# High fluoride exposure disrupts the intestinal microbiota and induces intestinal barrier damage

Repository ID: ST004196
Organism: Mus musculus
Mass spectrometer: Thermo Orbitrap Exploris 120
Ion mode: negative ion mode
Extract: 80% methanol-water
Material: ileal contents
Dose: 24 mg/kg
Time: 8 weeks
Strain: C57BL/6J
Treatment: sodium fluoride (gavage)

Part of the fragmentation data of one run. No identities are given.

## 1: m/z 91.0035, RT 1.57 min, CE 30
44.998 100.0

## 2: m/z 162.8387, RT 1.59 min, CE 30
44.998 0.6 / 59.014 1.0 / 73.029 0.8 / 74.033 0.5 / 91.055 1.1 / 119.050 0.9 / 162.839 100.0

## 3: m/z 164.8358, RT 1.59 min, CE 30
44.998 2.0 / 46.000 1.3 / 79.958 1.5 / 80.965 3.1 / 96.960 2.8 / 106.968 1.4 / 120.044 1.9 / 147.045 6.7 / 164.836 100.0

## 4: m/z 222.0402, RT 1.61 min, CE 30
52.009 2.1 / 100.997 2.7 / 110.877 2.3 / 134.061 17.2 / 150.056 21.4 / 160.040 100.0 / 162.019 52.2 / 176.836 8.3 / 178.051 20.9 / 222.040 21.0

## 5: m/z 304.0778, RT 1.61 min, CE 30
61.988 100.0 / 162.839 4.8 / 227.310 4.9

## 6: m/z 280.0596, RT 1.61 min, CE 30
125.885 28.6 / 129.040 40.2 / 164.057 100.0 / 165.075 44.9 / 173.865 33.3 / 200.002 31.3

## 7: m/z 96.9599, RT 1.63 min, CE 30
78.959 1.9 / 96.960 100.0

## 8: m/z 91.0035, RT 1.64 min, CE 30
44.998 100.0

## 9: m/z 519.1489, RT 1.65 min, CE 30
97.874 51.7 / 128.035 71.1 / 167.334 53.8 / 277.119 100.0

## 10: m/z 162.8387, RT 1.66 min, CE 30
44.998 0.7 / 59.014 1.2 / 73.029 0.7 / 74.033 0.6 / 91.055 1.1 / 119.050 0.8 / 162.839 100.0

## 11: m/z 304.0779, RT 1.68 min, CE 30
61.988 100.0 / 160.842 1.2

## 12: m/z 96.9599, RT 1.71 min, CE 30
78.959 2.5 / 96.960 100.0

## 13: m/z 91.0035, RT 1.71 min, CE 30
44.998 100.0

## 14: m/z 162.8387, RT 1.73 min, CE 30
44.998 0.6 / 59.014 1.2 / 73.029 0.8 / 91.055 1.0 / 119.050 1.1 / 162.839 100.0

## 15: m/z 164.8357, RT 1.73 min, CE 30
44.998 3.0 / 72.009 1.8 / 79.957 4.0 / 80.965 2.1 / 96.959 1.9 / 122.954 1.6 / 136.931 1.7 / 147.045 13.0 / 164.836 100.0

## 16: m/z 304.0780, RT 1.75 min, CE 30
61.988 100.0

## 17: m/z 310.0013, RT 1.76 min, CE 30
129.073 2.1 / 171.934 6.9 / 172.936 5.3 / 212.012 2.4 / 218.994 2.8 / 220.006 31.1 / 221.009 100.0 / 238.016 5.8 / 239.019 12.0 / 263.995 8.6 / 264.999 41.7 / 282.007 6.4 / 283.009 31.7

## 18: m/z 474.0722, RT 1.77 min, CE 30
145.930 10.8 / 218.998 28.7 / 221.013 37.0 / 237.009 5.6 / 265.004 100.0 / 286.235 4.7 / 291.715 4.2 / 338.072 6.7

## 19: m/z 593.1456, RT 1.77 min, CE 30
87.925 1.1 / 89.941 1.7 / 175.010 1.3 / 218.998 18.8 / 219.024 1.3 / 221.014 26.0 / 237.009 10.3 / 250.988 1.5 / 253.003 1.6 / 265.004 81.2 / 266.006 2.1 / 309.016 1.6 / 323.061 8.4 / 338.072 8.9 / 367.050 11.4 / 382.060 8.7 / 384.077 100.0 / 385.081 5.6

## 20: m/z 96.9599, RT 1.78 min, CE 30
78.959 3.0 / 96.960 100.0

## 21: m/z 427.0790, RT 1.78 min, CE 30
81.076 4.8 / 92.001 5.4 / 98.067 4.5 / 115.151 4.7 / 164.071 16.6 / 169.938 6.5 / 196.948 6.5 / 214.165 5.6 / 215.996 10.7 / 217.861 9.3 / 218.011 90.1 / 218.999 29.6 / 221.014 11.8 / 243.005 6.0 / 262.003 23.4 / 265.004 17.4 / 273.924 4.5 / 280.011 13.4 / 289.011 100.0 / 290.018 15.0 / 307.022 68.7 / 381.076 36.7 / 399.084 75.3

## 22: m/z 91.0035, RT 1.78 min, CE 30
44.998 100.0

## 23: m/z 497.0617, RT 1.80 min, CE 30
171.934 10.1 / 220.007 38.2 / 263.996 68.8 / 266.012 15.6 / 282.007 60.8 / 291.007 39.1 / 309.017 28.2 / 310.000 9.3 / 318.849 7.2 / 332.011 9.3 / 343.767 8.8 / 383.068 50.9 / 401.079 100.0 / 429.074 12.2

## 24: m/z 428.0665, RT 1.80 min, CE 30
72.009 2.7 / 126.936 5.8 / 164.071 17.7 / 170.057 6.9 / 171.934 8.6 / 175.010 2.9 / 198.944 5.2 / 217.989 12.1 / 218.014 4.9 / 218.998 81.0 / 219.023 2.5 / 219.979 4.3 / 220.006 100.0 / 221.014 44.9 / 236.002 3.0 / 237.009 11.5 / 238.017 5.3 / 245.002 8.1 / 263.996 24.0 / 265.004 50.4 / 282.006 13.4 / 289.011 5.1 / 290.013 8.2 / 291.007 96.2 / 292.015 8.6 / 307.021 4.2 / 308.021 6.2 / 309.017 76.0 / 310.104 6.9 / 322.724 2.6 / 338.070 5.7 / 348.084 4.7 / 383.069 35.3 / 384.150 12.6 / 400.089 8.1 / 401.080 74.5

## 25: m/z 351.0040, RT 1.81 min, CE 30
63.921 10.2 / 66.961 10.9 / 141.936 88.4 / 164.072 100.0 / 178.136 10.5 / 205.052 10.4 / 213.945 16.4 / 261.010 80.5 / 305.001 25.8 / 323.010 19.5

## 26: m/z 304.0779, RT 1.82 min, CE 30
61.988 100.0 / 127.475 1.1 / 135.710 1.0 / 259.976 1.5

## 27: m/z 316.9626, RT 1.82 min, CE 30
57.976 6.0 / 58.996 3.9 / 61.988 24.2 / 71.060 3.4 / 74.991 9.2 / 75.008 6.4 / 103.920 7.5 / 107.907 100.0 / 123.902 6.5 / 136.991 17.4 / 141.013 31.5 / 161.905 4.6 / 168.030 10.0 / 194.019 3.9 / 253.965 4.6 / 271.007 8.9 / 271.041 5.1 / 272.005 6.1 / 289.018 5.9 / 316.960 8.3

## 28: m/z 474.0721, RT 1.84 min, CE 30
96.095 4.1 / 96.950 4.4 / 145.931 12.4 / 218.998 33.4 / 221.015 34.1 / 265.003 100.0 / 308.021 4.2 / 309.021 7.8 / 338.070 8.1

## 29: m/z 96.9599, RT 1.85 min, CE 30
78.959 3.3 / 96.960 100.0

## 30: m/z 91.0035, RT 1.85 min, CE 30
44.998 100.0

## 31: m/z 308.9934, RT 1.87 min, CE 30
59.013 1.0 / 89.024 1.0 / 101.941 24.3 / 114.056 1.9 / 127.944 4.4 / 145.930 30.8 / 146.938 1.1 / 164.071 2.8 / 170.936 1.9 / 171.933 13.7 / 172.942 1.2 / 193.098 2.4 / 217.990 3.4 / 219.015 3.4 / 220.006 100.0 / 238.017 23.4 / 263.003 1.2 / 263.996 25.5 / 266.012 1.2 / 281.016 3.2 / 282.007 57.1 / 291.196 1.5

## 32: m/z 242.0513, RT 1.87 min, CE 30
51.329 11.5 / 61.988 100.0 / 204.475 9.9

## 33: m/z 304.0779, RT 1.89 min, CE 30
61.988 100.0 / 76.058 2.4 / 133.998 2.3 / 287.274 2.3

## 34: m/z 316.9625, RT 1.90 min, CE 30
57.976 4.8 / 61.988 19.9 / 103.920 4.5 / 107.907 100.0 / 122.869 3.6 / 123.902 8.3 / 141.012 4.2 / 153.899 7.2 / 271.040 7.5 / 289.019 6.5 / 316.964 4.7

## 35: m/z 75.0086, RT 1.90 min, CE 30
72.993 1.5 / 75.009 100.0

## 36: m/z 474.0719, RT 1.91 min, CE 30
116.875 9.3 / 145.930 16.5 / 218.998 35.8 / 221.014 44.3 / 265.003 100.0 / 338.073 10.6 / 464.097 8.5

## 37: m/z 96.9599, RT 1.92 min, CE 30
78.959 3.6 / 96.960 100.0

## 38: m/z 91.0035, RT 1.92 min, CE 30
44.998 100.0

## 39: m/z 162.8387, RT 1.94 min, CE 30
44.998 0.6 / 59.014 1.1 / 73.029 0.8 / 74.033 0.5 / 91.055 1.3 / 119.050 0.8 / 162.839 100.0

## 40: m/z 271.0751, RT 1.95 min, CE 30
180.021 5.2 / 271.075 100.0
